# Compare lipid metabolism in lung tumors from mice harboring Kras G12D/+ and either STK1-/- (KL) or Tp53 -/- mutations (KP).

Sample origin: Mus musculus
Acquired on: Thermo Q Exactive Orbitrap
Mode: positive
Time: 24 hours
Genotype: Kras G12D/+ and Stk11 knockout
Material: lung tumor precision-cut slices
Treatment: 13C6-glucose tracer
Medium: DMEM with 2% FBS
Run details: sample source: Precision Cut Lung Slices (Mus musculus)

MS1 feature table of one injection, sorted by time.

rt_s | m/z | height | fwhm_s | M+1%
811 | 624.556 | 9.8e5 | 6 | -
811 | 852.712 | 9.1e5 | 5 | -
811 | 618.586 | 8.8e5 | 3 | -
811 | 598.611 | 6.4e5 | 3 | -
811 | 820.707 | 4.2e6 | 15 | 81
811 | 509.493 | 2.7e6 | 5 | 29
811 | 527.503 | 2.0e6 | 6 | 35
811 | 850.632 | 9.6e5 | 6 | -
812 | 730.351 | 1.1e6 | 5 | -
813 | 819.658 | 3.2e6 | 8 | 48
813 | 544.530 | 1.3e6 | 6 | 39
813 | 822.714 | 1.2e6 | 9 | -
813 | 972.801 | 4.0e6 | 16 | 68
813 | 800.653 | 3.5e6 | 12 | 60
813 | 914.852 | 1.1e6 | 29 | -
813 | 536.512 | 7.4e5 | 3 | -
813 | 806.761 | 6.8e5 | 6 | 71
814 | 974.750 | 6.2e6 | 5 | 60
814 | 852.744 | 1.1e6 | 21 | -
814 | 996.732 | 6.9e5 | 5 | -
814 | 645.544 | 6.5e5 | 7 | -
814 | 906.790 | 7.6e5 | 32 | -
814 | 836.726 | 6.5e5 | 4 | -
815 | 938.792 | 1.8e6 | 13 | 75
815 | 926.781 | 1.9e6 | 10 | 76
815 | 579.582 | 8.4e5 | 8 | -
815 | 830.709 | 8.3e5 | 6 | 60
815 | 956.739 | 7.3e5 | 7 | -
815 | 650.644 | 6.5e5 | 5 | -
816 | 644.550 | 4.8e6 | 4 | -
816 | 879.744 | 1.2e6 | 9 | 57
816 | 850.668 | 6.6e6 | 8 | 59
816 | 917.699 | 5.4e6 | 18 | 67
816 | 800.616 | 4.1e6 | 8 | 51
816 | 861.681 | 2.7e6 | 6 | -
816 | 568.529 | 1.5e6 | 6 | 35
816 | 904.735 | 1.1e6 | 8 | -
817 | 848.615 | 1.5e6 | 6 | 60
817 | 812.696 | 7.0e5 | 7 | -
817 | 833.711 | 2.5e6 | 6 | 49
818 | 647.500 | 5.4e6 | 5 | 43
818 | 598.540 | 1.8e6 | 5 | 47
818 | 862.686 | 1.4e6 | 6 | 33
818 | 663.474 | 1.0e6 | 4 | -
818 | 798.682 | 9.8e5 | 4 | -
818 | 654.545 | 9.0e5 | 8 | 46
818 | 1776.510 | 8.2e5 | 5 | -
818 | 853.747 | 6.7e5 | 8 | -
818 | 595.529 | 3.7e6 | 6 | 38
818 | 627.606 | 2.4e6 | 5 | -
818 | 620.521 | 1.9e6 | 6 | 42
818 | 597.601 | 1.3e6 | 4 | 59
818 | 626.603 | 1.2e6 | 5 | -
818 | 623.593 | 1.2e6 | 6 | -
818 | 1525.349 | 8.0e5 | 6 | 118
818 | 832.621 | 6.7e5 | 8 | -
819 | 594.575 | 2.5e6 | 4 | 40
819 | 596.597 | 2.1e6 | 5 | -
819 | 625.600 | 1.9e6 | 5 | -
819 | 1547.331 | 1.6e6 | 5 | 85
819 | 919.705 | 1.5e6 | 10 | -
819 | 610.592 | 1.4e6 | 6 | -
819 | 1314.201 | 1.4e6 | 4 | 75
819 | 593.572 | 1.2e6 | 6 | -
819 | 794.700 | 1.2e6 | 5 | 68
819 | 705.661 | 1.2e6 | 6 | 62
819 | 712.587 | 1.1e6 | 13 | 71
819 | 588.556 | 9.6e5 | 6 | -
819 | 652.633 | 9.6e5 | 6 | -
819 | 915.857 | 6.7e5 | 36 | -
819 | 803.730 | 6.7e5 | 6 | -
820 | 617.511 | 3.7e6 | 6 | 40
820 | 632.615 | 1.6e6 | 5 | 36
820 | 1292.219 | 1.5e6 | 4 | 85
820 | 591.566 | 1.2e6 | 5 | -
820 | 624.596 | 9.9e5 | 5 | -
820 | 728.639 | 7.8e5 | 10 | -
820 | 660.660 | 7.3e5 | 5 | -
820 | 876.783 | 7.3e5 | 5 | -
820 | 826.668 | 3.1e6 | 10 | 49
820 | 737.579 | 1.9e6 | 12 | -
820 | 684.568 | 1.5e6 | 5 | 36
820 | 590.563 | 1.3e6 | 6 | -
820 | 645.545 | 1.3e6 | 4 | -
820 | 596.583 | 1.3e6 | 5 | -
820 | 958.874 | 1.1e6 | 4 | -
820 | 787.606 | 9.2e5 | 16 | -
820 | 766.573 | 6.6e5 | 10 | -
820 | 747.610 | 6.5e5 | 3 | -
821 | 665.581 | 5.9e6 | 6 | 41
821 | 890.663 | 2.8e6 | 7 | 54
821 | 592.569 | 2.4e6 | 5 | -
821 | 793.698 | 2.3e6 | 7 | -
821 | 664.578 | 1.3e6 | 7 | -
821 | 648.555 | 1.1e6 | 6 | 41
821 | 1501.347 | 9.9e5 | 7 | 80
821 | 611.596 | 7.3e5 | 6 | -
821 | 874.632 | 2.8e6 | 5 | 45
821 | 631.610 | 2.6e6 | 5 | -
822 | 535.508 | 2.9e6 | 7 | -
822 | 926.759 | 1.1e6 | 7 | -
822 | 1076.789 | 1.1e6 | 6 | 77
822 | 640.623 | 8.2e5 | 5 | -
822 | 843.666 | 5.5e6 | 14 | 41
822 | 830.750 | 9.5e5 | 9 | -
822 | 1630.389 | 6.5e5 | 3 | -
823 | 570.545 | 2.7e6 | 7 | 41
823 | 553.519 | 2.6e6 | 8 | 43
823 | 860.760 | 2.1e6 | 16 | -
823 | 691.527 | 2.1e6 | 6 | 60
823 | 536.511 | 1.2e6 | 7 | -
823 | 900.683 | 7.9e5 | 7 | -
823 | 831.695 | 6.6e5 | 9 | -
824 | 824.616 | 4.5e6 | 6 | 60
824 | 823.666 | 2.4e6 | 6 | 46
824 | 829.747 | 2.2e6 | 7 | -
824 | 831.754 | 2.0e6 | 6 | -
824 | 833.760 | 1.5e6 | 9 | -
824 | 669.545 | 3.3e6 | 5 | 42
824 | 651.534 | 2.7e6 | 6 | 52
824 | 827.740 | 2.0e6 | 7 | 73
824 | 825.734 | 1.6e6 | 5 | 50
824 | 847.679 | 9.9e5 | 11 | -
824 | 660.614 | 8.8e5 | 15 | -
825 | 916.678 | 5.3e6 | 8 | 54
825 | 821.720 | 4.3e6 | 7 | 40
825 | 956.864 | 4.0e6 | 36 | -
825 | 665.490 | 2.5e6 | 5 | 55
825 | 903.810 | 1.8e6 | 19 | -
825 | 705.567 | 1.8e6 | 6 | 39
825 | 631.548 | 1.1e6 | 11 | -
825 | 672.555 | 8.5e5 | 5 | 52
825 | 863.709 | 6.5e5 | 16 | 72
825 | 623.501 | 5.8e6 | 6 | 40
825 | 622.613 | 3.3e6 | 5 | 49
825 | 703.560 | 1.5e6 | 5 | 46
825 | 982.785 | 9.1e5 | 19 | 67
825 | 661.617 | 7.9e5 | 8 | -
825 | 634.540 | 7.9e5 | 7 | -
825 | 700.550 | 7.1e5 | 6 | -
825 | 808.739 | 6.9e5 | 18 | -
826 | 609.524 | 6.0e6 | 5 | 48
826 | 864.838 | 1.3e6 | 30 | -
826 | 660.557 | 1.1e6 | 5 | 50
826 | 1052.788 | 7.7e5 | 6 | 76
826 | 668.561 | 4.5e6 | 6 | 55
826 | 630.544 | 4.2e6 | 6 | -
826 | 910.776 | 1.2e6 | 19 | -
826 | 654.596 | 7.4e5 | 5 | -
827 | 828.703 | 6.7e6 | 15 | 35
827 | 866.663 | 6.4e6 | 8 | 60
827 | 666.639 | 6.3e6 | 6 | 43
827 | 889.804 | 3.8e6 | 26 | 42
827 | 932.806 | 3.1e6 | 21 | 68
827 | 957.866 | 2.9e6 | 33 | -
827 | 958.785 | 1.0e6 | 17 | 74
827 | 810.681 | 8.2e5 | 5 | -
827 | 740.522 | 8.1e5 | 7 | -
827 | 876.683 | 2.3e6 | 8 | -
827 | 765.612 | 8.0e5 | 6 | -
828 | 908.769 | 6.1e6 | 26 | 64
828 | 826.632 | 4.1e6 | 8 | 51
828 | 880.775 | 4.1e6 | 17 | -
828 | 880.796 | 1.1e6 | 9 | -
828 | 934.813 | 7.7e5 | 21 | -
828 | 872.614 | 7.5e5 | 5 | 51
829 | 594.545 | 6.5e6 | 5 | 40
829 | 888.801 | 5.5e6 | 29 | -
829 | 877.688 | 1.5e6 | 8 | -
829 | 1028.789 | 1.1e6 | 7 | 58
829 | 1009.898 | 7.9e5 | 12 | -
829 | 979.850 | 6.5e5 | 16 | -
829 | 855.741 | 6.6e6 | 17 | -
829 | 997.804 | 6.1e6 | 19 | -
829 | 905.756 | 1.9e6 | 18 | 60
829 | 871.715 | 1.8e6 | 18 | -
829 | 849.683 | 7.0e5 | 17 | -
829 | 988.807 | 6.9e5 | 19 | 95
830 | 808.621 | 6.1e6 | 7 | 46
830 | 881.778 | 2.8e6 | 15 | -
830 | 988.908 | 7.4e5 | 24 | -
830 | 1683.538 | 7.3e5 | 10 | 100
830 | 693.603 | 6.7e5 | 7 | -
831 | 667.526 | 6.2e6 | 5 | 46
831 | 772.273 | 2.9e6 | 5 | 66
831 | 648.555 | 2.6e6 | 6 | 41
831 | 679.561 | 9.0e5 | 7 | 52
831 | 999.811 | 8.6e5 | 8 | -
831 | 865.841 | 8.3e5 | 34 | -
831 | 616.602 | 3.3e6 | 13 | 46
831 | 654.617 | 2.6e6 | 7 | 60
831 | 635.616 | 1.9e6 | 6 | 35
831 | 670.537 | 1.5e6 | 5 | 33
831 | 914.661 | 7.9e5 | 7 | -
832 | 895.687 | 3.1e6 | 6 | -
832 | 694.609 | 8.1e5 | 8 | 51
832 | 712.587 | 8.1e5 | 7 | 56
832 | 672.628 | 4.8e6 | 6 | 48
832 | 856.745 | 4.0e6 | 22 | -
832 | 878.758 | 3.7e6 | 14 | 68
832 | 630.618 | 2.7e6 | 10 | 55
832 | 900.647 | 9.5e5 | 6 | 69
832 | 676.550 | 8.3e5 | 5 | 47
832 | 681.567 | 6.9e5 | 6 | -
833 | 949.794 | 5.8e6 | 31 | -
833 | 585.523 | 4.2e6 | 5 | 39
833 | 998.808 | 2.1e6 | 20 | -
833 | 984.894 | 1.8e6 | 24 | -
833 | 967.714 | 1.6e6 | 20 | -
833 | 837.548 | 8.7e5 | 10 | -
833 | 625.516 | 6.7e6 | 5 | 44
833 | 611.539 | 2.2e6 | 5 | -
833 | 885.810 | 1.5e6 | 13 | -
833 | 653.550 | 1.5e6 | 10 | -
833 | 931.769 | 7.5e5 | 14 | 47
833 | 881.800 | 7.0e5 | 13 | -
834 | 606.544 | 5.7e6 | 10 | 43
834 | 670.576 | 4.7e6 | 6 | 52
834 | 871.689 | 2.8e6 | 9 | -
834 | 643.527 | 2.5e6 | 6 | 40
834 | 631.557 | 1.7e6 | 5 | -
834 | 731.584 | 7.6e5 | 6 | 55
834 | 729.576 | 7.3e5 | 3 | -
834 | 1002.760 | 6.4e5 | 7 | -
834 | 758.605 | 1.9e6 | 8 | 40
834 | 857.747 | 1.3e6 | 15 | -
834 | 621.545 | 1.1e6 | 7 | -
834 | 565.519 | 9.3e5 | 14 | 44
834 | 886.783 | 6.7e5 | 3 | -
835 | 932.863 | 3.5e6 | 40 | 81
835 | 884.804 | 2.0e6 | 20 | -
835 | 858.790 | 1.9e6 | 24 | -
835 | 968.718 | 1.4e6 | 16 | -
835 | 738.602 | 1.4e6 | 8 | 50
835 | 985.899 | 1.3e6 | 23 | -
835 | 646.537 | 1.3e6 | 4 | -
835 | 659.574 | 1.2e6 | 5 | 31
835 | 813.547 | 9.2e5 | 28 | -
835 | 938.817 | 9.0e5 | 37 | -
835 | 976.795 | 7.6e5 | 16 | -
835 | 1012.924 | 7.4e5 | 26 | -
836 | 657.567 | 2.1e6 | 7 | 44
836 | 656.562 | 1.4e6 | 9 | -
836 | 654.555 | 8.1e5 | 14 | -
836 | 655.561 | 1.7e6 | 7 | -
836 | 945.705 | 8.9e5 | 6 | -
836 | 888.836 | 6.9e5 | 23 | -
837 | 841.716 | 4.7e6 | 8 | 54
837 | 579.535 | 4.6e6 | 6 | 52
837 | 561.524 | 3.9e6 | 6 | 39
837 | 942.694 | 3.7e6 | 7 | 66
837 | 880.735 | 1.3e6 | 13 | -
837 | 1705.522 | 7.2e5 | 17 | 135
837 | 902.780 | 4.0e6 | 11 | 56
837 | 652.642 | 2.6e6 | 6 | 37
837 | 660.669 | 8.3e5 | 6 | 59
837 | 652.551 | 8.2e5 | 7 | -
837 | 777.657 | 6.7e5 | 7 | -
838 | 634.613 | 3.9e6 | 13 | -
838 | 852.683 | 2.2e6 | 14 | -
838 | 1729.515 | 1.1e6 | 8 | 33
838 | 1732.462 | 1.0e6 | 10 | 121
838 | 987.904 | 1.0e6 | 27 | -
838 | 662.675 | 9.2e5 | 6 | 66
838 | 879.731 | 5.3e6 | 14 | -
838 | 670.610 | 1.9e6 | 6 | 53
838 | 835.793 | 1.4e6 | 14 | -
838 | 664.682 | 9.5e5 | 5 | 38
838 | 1711.481 | 8.5e5 | 14 | -
838 | 717.613 | 7.9e5 | 6 | 61
838 | 886.784 | 6.9e5 | 11 | -
839 | 691.597 | 2.2e6 | 8 | 48
839 | 658.662 | 6.5e5 | 5 | 68
839 | 874.654 | 6.5e5 | 13 | -
839 | 893.699 | 6.5e6 | 15 | 65
839 | 914.792 | 2.8e6 | 12 | -
839 | 876.646 | 2.7e6 | 6 | 54
839 | 714.603 | 1.8e6 | 7 | -
839 | 671.561 | 1.6e6 | 5 | 38
839 | 853.687 | 1.5e6 | 12 | -
839 | 776.652 | 1.2e6 | 8 | -
839 | 692.654 | 1.2e6 | 5 | 52
839 | 800.654 | 1.1e6 | 8 | 54
839 | 837.764 | 9.2e5 | 8 | -
839 | 693.542 | 9.0e5 | 5 | -
839 | 830.662 | 7.9e5 | 13 | -
840 | 800.707 | 2.9e6 | 5 | 38
840 | 599.503 | 2.1e6 | 15 | -
840 | 1727.507 | 1.0e6 | 12 | -
840 | 945.730 | 7.3e5 | 23 | -
840 | 939.819 | 6.7e5 | 34 | -
840 | 840.698 | 2.6e6 | 5 | -
840 | 859.794 | 1.4e6 | 19 | 28
840 | 921.706 | 1.3e6 | 6 | -
840 | 784.622 | 1.0e6 | 7 | -
840 | 704.575 | 6.8e5 | 6 | -
841 | 651.532 | 5.8e6 | 5 | 42
841 | 794.686 | 3.3e6 | 5 | 54
841 | 834.680 | 3.3e6 | 5 | 54
841 | 611.539 | 3.1e6 | 5 | -
841 | 971.788 | 3.0e6 | 29 | -
841 | 915.795 | 2.1e6 | 13 | 56
841 | 930.759 | 1.8e6 | 15 | -
841 | 632.561 | 1.6e6 | 5 | 41
841 | 928.774 | 1.2e6 | 7 | 57
841 | 705.577 | 1.1e6 | 5 | -
841 | 715.606 | 9.5e5 | 8 | -
841 | 632.634 | 9.5e5 | 5 | 58
841 | 886.786 | 8.9e5 | 4 | 83
841 | 615.579 | 6.4e5 | 5 | -
842 | 918.694 | 6.9e6 | 6 | 66
842 | 1728.510 | 1.2e6 | 9 | -
842 | 600.506 | 9.3e5 | 19 | -
842 | 707.583 | 8.9e5 | 6 | -
842 | 667.598 | 8.9e5 | 5 | 39
842 | 923.713 | 7.7e5 | 8 | -
842 | 773.653 | 2.0e6 | 7 | 57
842 | 852.647 | 1.0e6 | 8 | -
842 | 904.788 | 8.6e5 | 11 | -
842 | 642.618 | 8.5e5 | 5 | 64
843 | 803.700 | 5.0e6 | 6 | 48
843 | 836.762 | 3.5e6 | 19 | -
843 | 728.633 | 2.3e6 | 20 | -
843 | 612.543 | 1.3e6 | 6 | -
843 | 922.707 | 8.0e5 | 6 | -
843 | 626.572 | 7.1e5 | 12 | -
843 | 636.558 | 7.1e5 | 5 | -
843 | 681.618 | 5.0e6 | 6 | 48
843 | 834.790 | 1.7e6 | 32 | -
843 | 660.628 | 1.1e6 | 6 | 57
844 | 802.669 | 3.0e6 | 7 | 50
844 | 598.572 | 8.9e5 | 7 | -
844 | 614.576 | 7.2e5 | 4 | -
844 | 812.672 | 7.1e5 | 16 | -
844 | 846.805 | 1.3e6 | 9 | -
845 | 841.696 | 6.5e5 | 8 | -
845 | 824.730 | 2.6e6 | 8 | -
845 | 729.637 | 1.5e6 | 18 | -
845 | 829.715 | 1.2e6 | 6 | 54
846 | 683.583 | 9.2e5 | 9 | 44
846 | 1630.392 | 4.8e6 | 5 | 107
846 | 837.773 | 4.7e6 | 6 | 47
846 | 825.733 | 3.1e6 | 7 | 51
846 | 828.743 | 2.9e6 | 9 | -
846 | 841.785 | 2.0e6 | 8 | 64
846 | 681.576 | 7.4e5 | 7 | -
847 | 829.745 | 5.5e6 | 8 | 71
847 | 845.801 | 2.3e6 | 8 | -
847 | 847.806 | 2.1e6 | 8 | 59
847 | 895.698 | 1.9e6 | 12 | 49
847 | 853.654 | 1.8e6 | 9 | 44
847 | 844.797 | 1.5e6 | 7 | -
847 | 851.821 | 8.4e5 | 6 | 47
847 | 827.739 | 3.4e6 | 8 | -
848 | 1067.644 | 7.3e5 | 8 | -
848 | 898.706 | 7.1e5 | 6 | -
849 | 636.628 | 7.5e5 | 5 | 56
850 | 626.626 | 1.3e6 | 6 | 53
850 | 799.748 | 1.2e6 | 17 | 37
850 | 801.695 | 1.3e6 | 9 | 62
850 | 608.616 | 1.2e6 | 6 | -
850 | 880.678 | 9.7e5 | 5 | 59
851 | 644.594 | 1.3e6 | 5 | 50
851 | 658.576 | 1.1e6 | 6 | 53
851 | 523.472 | 1.0e6 | 18 | -
851 | 782.760 | 1.0e6 | 19 | -
851 | 620.656 | 6.7e5 | 8 | 50
851 | 930.839 | 3.8e6 | 26 | -
851 | 667.598 | 9.1e5 | 5 | 37
851 | 719.644 | 8.6e5 | 10 | -
852 | 863.697 | 1.1e6 | 7 | -
852 | 834.637 | 6.8e5 | 9 | 79
853 | 555.534 | 5.6e6 | 5 | 32
853 | 664.587 | 4.5e6 | 6 | 51
853 | 970.785 | 4.4e6 | 28 | -
853 | 538.527 | 1.9e6 | 5 | 25
853 | 876.683 | 1.3e6 | 8 | 37
853 | 647.561 | 9.5e5 | 7 | -
853 | 677.654 | 8.9e5 | 6 | -
853 | 636.657 | 8.6e5 | 8 | -
853 | 678.658 | 6.5e5 | 5 | -
854 | 654.666 | 1.2e6 | 5 | -
854 | 828.683 | 1.1e6 | 15 | -
854 | 699.607 | 6.7e5 | 14 | -
854 | 885.830 | 6.5e5 | 12 | -
855 | 570.545 | 3.2e6 | 6 | 46
855 | 553.519 | 2.6e6 | 5 | 36
855 | 938.852 | 1.6e6 | 50 | -
855 | 818.663 | 1.3e6 | 9 | -
855 | 1503.365 | 7.0e5 | 7 | 105
855 | 856.678 | 6.7e5 | 9 | -
855 | 1296.251 | 2.7e6 | 4 | 93
855 | 612.608 | 2.1e6 | 5 | 47
855 | 622.577 | 2.0e6 | 6 | 41
855 | 686.584 | 1.7e6 | 5 | 44
855 | 707.677 | 1.5e6 | 6 | 59
855 | 662.676 | 1.2e6 | 6 | 66
855 | 829.686 | 9.0e5 | 7 | -
856 | 1318.233 | 2.8e6 | 4 | 99
856 | 660.669 | 1.1e6 | 6 | 58
